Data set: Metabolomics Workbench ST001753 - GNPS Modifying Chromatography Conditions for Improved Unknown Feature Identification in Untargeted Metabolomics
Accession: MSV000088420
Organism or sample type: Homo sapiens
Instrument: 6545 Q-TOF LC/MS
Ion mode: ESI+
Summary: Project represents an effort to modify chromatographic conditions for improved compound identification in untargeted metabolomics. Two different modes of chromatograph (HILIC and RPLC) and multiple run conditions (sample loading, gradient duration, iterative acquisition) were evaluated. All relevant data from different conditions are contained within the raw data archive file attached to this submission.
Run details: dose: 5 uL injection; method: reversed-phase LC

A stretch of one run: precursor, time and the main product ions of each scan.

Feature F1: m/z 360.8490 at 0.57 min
over 70%: m/z 314.8646
30 to 70%: m/z 214.9171,286.8703
10 to 30%: m/z 84.9571,140.9154,170.9288,212.8681,215.9197,287.3347,314.9329
up to 10%: m/z 132.9004,240.9160,255.8822,278.2004,279.2137,287.8694,311.2690,315.8669,320.1709,342.8671

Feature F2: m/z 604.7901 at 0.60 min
over 70%: m/z 474.8329
30 to 70%: m/z 344.8745
10 to 30%: m/z 90.9754,214.9182,422.8954,458.8583,604.7956
up to 10%: m/z 140.9164,158.9656,170.9270,177.0616,218.9079,220.9346,223.0487,244.9149,268.9288,292.9321,334.9054,345.8801,352.8966,354.8883,354.9190,355.0093,374.8878,422.9975,460.8591,472.8638,475.3769,475.7428,475.8333,490.7966,490.8737,540.7928,558.8353,558.8597,588.8107

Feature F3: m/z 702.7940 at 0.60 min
over 70%: m/z 226.9512,588.8177
30 to 70%: m/z 304.8921,362.9228,430.9165,474.8309,498.8404
10 to 30%: m/z 106.9517,193.0312,288.9195,344.8680,366.8579,368.9870,410.9145,429.8915,430.8453,435.8506,436.8674,452.8599,458.8543,459.8477,498.9393,566.7730,566.8228,588.8772,589.8021,634.9144,638.8187,690.8133,702.7921
up to 10%: m/z 294.8654,318.9320,362.8696,520.8069,526.8431,561.9451

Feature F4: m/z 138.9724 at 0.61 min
over 70%: m/z 64.9734,66.9697
30 to 70%: m/z 56.9642,68.9816
up to 10%: m/z 64.9976,66.9989

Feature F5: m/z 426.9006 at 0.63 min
over 70%: m/z 96.9214,232.9035
10 to 30%: m/z 90.9765,106.9512,164.9191,191.0814,222.8711,244.8692,290.8645,291.0399
up to 10%: m/z 116.8891,158.9658,174.9348,177.0564,204.9077,220.9361,222.9338,223.0534,226.9513,232.9453,250.9087,291.8543,292.8538,300.8940,322.8023,368.8812,381.0192

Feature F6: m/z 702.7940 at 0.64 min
over 70%: m/z 112.8933,114.8926,196.8636,216.9225,382.7672,440.7177,634.8322
30 to 70%: m/z 90.9757,96.9191,218.9168,232.8954,260.8126,260.9463,318.9718,326.7958,382.8213,390.7940,392.7968,446.6582,456.7742,464.7323,502.7006,508.7071,518.9252,569.3759,576.8718,586.9072,629.0466,702.8016
10 to 30%: m/z 322.8086,362.9239,391.8511,454.8624,568.6589,576.6455,635.0173

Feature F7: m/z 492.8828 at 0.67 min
over 70%: m/z 112.8955
30 to 70%: m/z 114.8920,191.0377,228.8141,419.9796,434.9554
10 to 30%: m/z 56.9736,96.9228,262.8342,381.0254,418.9786
up to 10%: m/z 232.8913,308.9901,402.9978,435.2278

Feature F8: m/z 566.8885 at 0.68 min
over 70%: m/z 216.9224,460.9666
30 to 70%: m/z 207.0133,304.7374,403.0012,462.9607,520.8997,520.9226
10 to 30%: m/z 112.8922,134.0202,167.9629,196.8692,294.8636,295.9302,303.8817,314.7699,363.0014,380.8805,434.9598,493.2383,508.8850,509.0116
up to 10%: m/z 149.9931,208.8833,240.8447,249.9311,298.8287,304.7857,314.7870,380.9812,382.6802,382.7635,392.8688,461.0364,461.2843,566.8861

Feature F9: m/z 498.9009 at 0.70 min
over 70%: m/z 207.0145,403.0085
30 to 70%: m/z 191.0419,203.0524,460.9649
10 to 30%: m/z 80.9487,82.9437,90.9759,138.9056,149.9916,150.0086,200.7947,208.0103,209.0144,222.9133,233.0977,244.8701,264.9665,266.9686,353.0275,381.0287,382.0565,438.9305,462.9620,463.9739
up to 10%: m/z 98.9169,114.8896,198.8607,290.8102,322.9407,326.9857,359.0901,371.0152,384.0235,461.9610,463.2074

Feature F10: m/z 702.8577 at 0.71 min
over 70%: m/z 104.1068,151.0491,191.0369,207.0105,280.0895,587.0228,587.0994
30 to 70%: m/z 201.9316,209.0114,222.9892,288.7560,296.0633,315.0778,340.0395,382.0478,408.9110,450.6641,451.0317,467.8218,477.0009,477.9317,528.9354,529.0469,534.8982,571.0138,578.7361,584.9540,609.9857,614.0218,618.9433,630.0078,667.9537
10 to 30%: m/z 220.0675,260.7581,470.9141,490.9678

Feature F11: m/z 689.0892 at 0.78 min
over 70%: m/z 689.0876
10 to 30%: m/z 315.0798,331.0518,353.0345,396.9621,396.9950
up to 10%: m/z 267.0491,274.0982,331.1044,332.0505,333.0707,346.0097,352.8542,354.0416,375.0178,394.9527,395.9566,397.9579,436.9303,514.9088,530.0140,530.7589,645.0714

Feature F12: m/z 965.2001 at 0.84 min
over 70%: m/z 673.1093
10 to 30%: m/z 315.0790,674.1063
up to 10%: m/z 293.0934,294.0975,623.1295,624.1362,653.1124,672.0683,689.0776,965.1942

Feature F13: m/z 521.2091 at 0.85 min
over 70%: m/z 229.1167,331.0432
10 to 30%: m/z 159.0763,160.0561,287.0458,339.0251
up to 10%: m/z 147.0636,225.0778,229.7563,269.0310,282.0457,375.0148

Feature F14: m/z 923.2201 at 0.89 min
over 70%: m/z 631.1273
30 to 70%: m/z 315.0789
10 to 30%: m/z 632.1251,923.2111
up to 10%: m/z 293.0952,316.0859,337.0526,632.4216,903.2523

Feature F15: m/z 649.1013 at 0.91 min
over 70%: m/z 293.0971
30 to 70%: m/z 357.0082
10 to 30%: m/z 294.0974
up to 10%: m/z 132.0632,133.0670,160.0599,304.1003,315.0768,356.0413,358.0078,649.1052

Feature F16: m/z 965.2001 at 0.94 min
over 70%: m/z 673.1117
10 to 30%: m/z 315.0794,653.1110,965.1877
up to 10%: m/z 653.6318,673.2161,674.0574,674.0939

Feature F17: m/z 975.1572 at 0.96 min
over 70%: m/z 683.0688
30 to 70%: m/z 315.0793
10 to 30%: m/z 316.0783,682.0615,684.0686,975.1505
up to 10%: m/z 294.0930,317.0796,342.0142,390.9851

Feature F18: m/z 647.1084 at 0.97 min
over 70%: m/z 293.0960,355.0326
10 to 30%: m/z 160.0611,331.0517,353.0384,354.0380
up to 10%: m/z 256.0764,268.0172,269.0435,294.0994,309.0111,312.0223,323.9963,339.0334,353.0912,356.0311,472.9528,530.9669,549.0299,614.9969

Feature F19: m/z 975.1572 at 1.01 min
over 70%: m/z 683.0635
30 to 70%: m/z 315.0779,316.0845,682.0606,684.0629
10 to 30%: m/z 813.8978,975.1611
up to 10%: m/z 316.1594,638.0244,683.3874,684.5006,684.7741,689.1952,741.9976,857.9547,951.9274,957.5206

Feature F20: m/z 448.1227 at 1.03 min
over 70%: m/z 331.0429
10 to 30%: m/z 227.0311,287.0545
up to 10%: m/z 146.0097,153.0289,181.0660,195.0385,197.0210,207.0299,225.0521,251.0298,253.0982,258.1461,269.0401,271.0144,319.0644,339.9713,345.9845,346.9901,349.9592,350.9868,389.9731,402.9313

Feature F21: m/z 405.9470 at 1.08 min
over 70%: m/z 289.9353
30 to 70%: m/z 211.0443,215.0151,230.9924,239.0370,265.0211,302.0179,361.9448
10 to 30%: m/z 99.0279,112.0994,143.0518,157.0688,167.0532,195.0517,211.0041,212.0227,214.0162,214.0411,243.0062,247.0863,249.8352,258.0219,261.9320,263.0023,283.0298,301.0346,301.9694,339.0286,361.9622,370.1876,405.9521
up to 10%: m/z 130.0475,230.0000,232.1016,347.9599,388.0527

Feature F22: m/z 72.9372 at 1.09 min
over 70%: m/z 57.0575
30 to 70%: m/z 42.0341,55.0545,56.0510
up to 10%: m/z 44.0498,53.0390,58.0606

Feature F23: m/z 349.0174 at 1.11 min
over 70%: m/z 137.0455
10 to 30%: m/z 97.0278,215.0308,261.0368
up to 10%: m/z 71.0700,145.9743,157.0188,159.0056,171.0424,184.9821,201.0161,202.8878,233.0055,259.0233,287.0230,303.0216,305.0279,349.0168

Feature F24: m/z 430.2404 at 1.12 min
over 70%: m/z 430.2415
30 to 70%: m/z 141.0090,169.0933,186.1064,219.0293,237.0018,238.0010,255.8944,270.9186
10 to 30%: m/z 155.0102,175.1168,184.1007,207.0148,237.9272,251.0104,255.1447,271.9526,273.1556,279.0083,288.0547,294.9098,295.8974,298.0939,333.0358,340.9567,341.0003,350.9768,393.9668,412.2355
up to 10%: m/z 184.1258,254.9375,256.1279,264.0064,314.7065,331.0425,413.2405

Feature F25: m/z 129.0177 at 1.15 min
over 70%: m/z 56.9645
10 to 30%: m/z 68.9427,68.9968,72.9368,96.9356
up to 10%: m/z 40.9702,40.9869,44.9986,52.9479,55.9340,56.9418,59.9293,70.9808,83.0078,83.0667,83.9294,84.0792,84.9605,84.9871,85.9800,101.0232,111.0545

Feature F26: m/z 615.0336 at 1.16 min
over 70%: m/z 159.0276,317.0527,367.9919,368.9991,371.0328,412.9453,515.0858
30 to 70%: m/z 148.0578,370.9866,413.9695,428.9389,503.9626,510.9957,512.9814,516.9211,527.0032,527.0588,547.8708,553.9451
10 to 30%: m/z 112.0465,325.0022,391.9114,399.9648,404.0089,405.9483,425.9547,466.9597,514.9902,547.9214
up to 10%: m/z 369.0506,371.0697,396.1219,490.8464,543.9417,554.0003

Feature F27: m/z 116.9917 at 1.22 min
over 70%: m/z 71.9293,72.9372
30 to 70%: m/z 88.9320
10 to 30%: m/z 43.0180,46.9877,55.9344,56.9422,60.9855
up to 10%: m/z 44.9924,67.9347,69.0496,70.0633,70.9428,71.0514,72.9876,84.9364,87.9349,88.9076,115.0503

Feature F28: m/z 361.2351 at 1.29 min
over 70%: m/z 169.0345
10 to 30%: m/z 70.0641,149.9949,169.9815,178.0872,179.0931,210.0243,297.0413,343.9943
up to 10%: m/z 124.9895,125.1185,139.0004,168.9835,169.0009,186.9833,187.9955,204.1221,206.0029,206.9784,209.0998,214.9691,227.0128,227.9049,235.0152,240.9610,246.0763,297.2686,298.0339,299.9733,300.9730,307.8311,317.0365,318.0229,319.0200,322.8896,343.0139

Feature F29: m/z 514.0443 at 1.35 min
over 70%: m/z 302.0163
30 to 70%: m/z 346.0101
10 to 30%: m/z 112.0979,258.0288,303.0231,346.0440
up to 10%: m/z 153.0375,154.0228,168.0313,183.9908,186.0422,187.0505,243.0040,258.3141,259.9987,324.9430,339.0168,346.9834,347.0144,353.0257,367.9851,385.9713,410.0421,467.9994

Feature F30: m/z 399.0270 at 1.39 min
over 70%: m/z 381.0278
30 to 70%: m/z 206.9815,361.0224
10 to 30%: m/z 124.9897,186.9882,293.0191,362.0245
up to 10%: m/z 84.0800,168.9829,210.9407,212.0393,223.9944,224.9905,225.9715,249.9922,251.0061,257.9534,267.0068,270.0991,277.0419,277.7989,294.9957,305.9856,306.9872,318.9927,337.0049,338.0255,359.0327,360.3679,363.0235,379.0347,381.6870,382.0272

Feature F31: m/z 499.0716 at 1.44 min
over 70%: m/z 331.0451
30 to 70%: m/z 163.0530,313.2650,332.0545,342.9549,370.0033,396.9385
10 to 30%: m/z 137.0452,139.0547,243.0610,269.0446,287.0490,319.1125,331.1410,362.1417,366.0150,408.9478,481.0137
up to 10%: m/z 163.0956,208.0396,225.0495,247.0859,263.1391,272.9514,308.9825,313.3378,313.9723,370.8141,411.0179,463.8747,464.0039

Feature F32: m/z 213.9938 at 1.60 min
over 70%: m/z 72.9379
30 to 70%: m/z 113.9623,126.9479
10 to 30%: m/z 96.0098,123.9580,140.0029,167.9984
up to 10%: m/z 56.0487,72.9687,84.0802,84.9605,85.9445,96.9351,99.9685,100.9654,102.9464,125.0143,126.0928,139.9332,140.9168,144.9585,151.0463,157.1044,157.9676,167.9473,169.1371,210.8130

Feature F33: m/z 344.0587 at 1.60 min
over 70%: m/z 82.9667,112.1013,170.0413
30 to 70%: m/z 113.9602,127.0856,130.0515,174.9251,195.9858,215.0157,225.8788,226.9710,231.0748,238.9374,248.9209,252.9010,300.0176,300.1543,310.1412,344.0588
10 to 30%: m/z 140.9706,144.0958,152.0328,164.0563,169.9929,171.1420,192.0488,192.9700,195.0378,212.0419,227.8362,227.9988,238.9011,256.0361,256.7194,298.8889,298.9397

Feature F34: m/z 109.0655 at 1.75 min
over 70%: m/z 94.0307
30 to 70%: m/z 65.0296,81.0598,91.0438
10 to 30%: m/z 53.0300,66.0367,77.0285,79.0435,93.0241,107.0372
up to 10%: m/z 41.0301,43.0104,47.9464,55.0457,67.0434,68.0037,78.0318,81.0220,81.0412,93.0455

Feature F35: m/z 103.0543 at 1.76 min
over 70%: m/z 77.0287
10 to 30%: m/z 51.0149

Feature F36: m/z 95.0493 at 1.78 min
over 70%: m/z 77.0279
10 to 30%: m/z 51.0139
up to 10%: m/z 41.0303,55.0084,65.0283,67.0440

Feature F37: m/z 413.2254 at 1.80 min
over 70%: m/z 175.1049
30 to 70%: m/z 239.1007
10 to 30%: m/z 70.0550,157.0968,167.0770,221.0900,369.1833,396.1850
up to 10%: m/z 83.0486,110.0601,116.0577,140.0691,158.0759,179.0803,183.0689,194.9134,195.0712,215.9270,217.0921,221.0238,222.0739,222.9668,238.1103,251.1409,252.1322,257.1062,277.1286,290.1598,294.1572,295.1374,307.1816,312.1685,353.1692,354.1779,377.1982,395.2005

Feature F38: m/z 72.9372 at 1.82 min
over 70%: m/z 55.9301,57.0526
30 to 70%: m/z 42.0301
10 to 30%: m/z 55.0499,56.0456,58.0565
up to 10%: m/z 44.0450,44.9875,45.0112,45.0297,56.1614,56.9602,71.0604

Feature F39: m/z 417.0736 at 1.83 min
over 70%: m/z 192.0021,235.9961
30 to 70%: m/z 43.0252,110.0639,129.0963,267.8914,277.7981,371.0612,372.0526
10 to 30%: m/z 115.0606,236.0293,242.1490,253.0913,264.9510,268.9857,275.1215,310.0115,310.9933,311.0229,383.2059
up to 10%: m/z 181.9467,189.9908,237.0120,238.0098,267.9358,277.8494,287.9979,312.0591,327.9903,367.8004,400.0292

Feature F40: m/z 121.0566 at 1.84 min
over 70%: m/z 94.0346
30 to 70%: m/z 67.0240,77.0335,103.0485
10 to 30%: m/z 60.9821,65.0342,91.0482,92.8948,93.0632
up to 10%: m/z 40.0151,43.0252,51.0182,52.0143,56.9590,63.0168,79.0496,118.0571
